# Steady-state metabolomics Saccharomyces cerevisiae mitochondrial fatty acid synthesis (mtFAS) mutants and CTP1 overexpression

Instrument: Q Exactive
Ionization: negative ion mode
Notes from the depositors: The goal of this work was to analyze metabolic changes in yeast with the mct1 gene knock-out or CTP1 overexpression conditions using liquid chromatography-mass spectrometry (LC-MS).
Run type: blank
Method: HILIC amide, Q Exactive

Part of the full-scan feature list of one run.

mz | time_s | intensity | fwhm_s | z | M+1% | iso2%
162.031 | 105 | 2.5e6 | 11 | - | - | -
176.998 | 105 | 2.3e6 | 7 | - | - | -
152.002 | 105 | 1.4e6 | 4 | - | - | -
137.047 | 105 | 1.4e6 | 9 | - | - | -
137.060 | 105 | 1.2e6 | 11 | - | - | -
170.047 | 105 | 7.6e6 | 6 | - | - | -
117.021 | 105 | 6.5e6 | 4 | - | - | -
200.058 | 105 | 5.9e6 | 6 | - | - | -
188.058 | 105 | 5.5e6 | 10 | - | - | -
205.073 | 105 | 4.4e6 | 9 | - | - | -
190.073 | 105 | 4.2e6 | 11 | - | - | -
132.040 | 105 | 4.2e6 | 4 | - | - | -
255.100 | 105 | 3.7e6 | 10 | - | - | -
164.047 | 105 | 3.7e6 | 11 | - | - | -
212.058 | 105 | 3.5e6 | 6 | - | - | -
186.042 | 105 | 3.4e6 | 4 | - | - | -
197.058 | 105 | 3.3e6 | 6 | - | - | -
208.063 | 105 | 3.2e6 | 6 | - | - | -
102.010 | 105 | 3.1e6 | 4 | - | - | -
121.060 | 105 | 2.8e6 | 6 | - | - | -
227.069 | 105 | 2.7e6 | 7 | - | - | -
94.041 | 105 | 2.7e6 | 5 | - | - | -
198.042 | 105 | 2.5e6 | 6 | - | - | -
167.036 | 105 | 2.4e6 | 6 | - | - | -
177.042 | 105 | 2.3e6 | 2 | - | - | -
239.069 | 105 | 2.3e6 | 12 | - | - | -
154.041 | 105 | 2.2e6 | 6 | - | - | -
189.042 | 105 | 2.2e6 | 6 | - | - | -
119.049 | 105 | 2.1e6 | 6 | - | - | -
120.061 | 105 | 2.1e6 | 9 | - | - | -
151.063 | 105 | 2.0e6 | 11 | - | - | -
226.093 | 105 | 1.9e6 | 2 | - | - | -
224.058 | 105 | 1.7e6 | 6 | - | - | -
194.047 | 105 | 1.7e6 | 5 | - | - | -
172.027 | 105 | 1.6e6 | 2 | - | - | -
120.044 | 105 | 1.6e6 | 8 | - | - | -
184.052 | 105 | 1.5e6 | 2 | - | - | -
147.040 | 105 | 1.5e6 | 6 | - | - | -
131.013 | 105 | 1.3e6 | 3 | - | - | -
141.021 | 106 | 6.7e6 | 4 | - | - | -
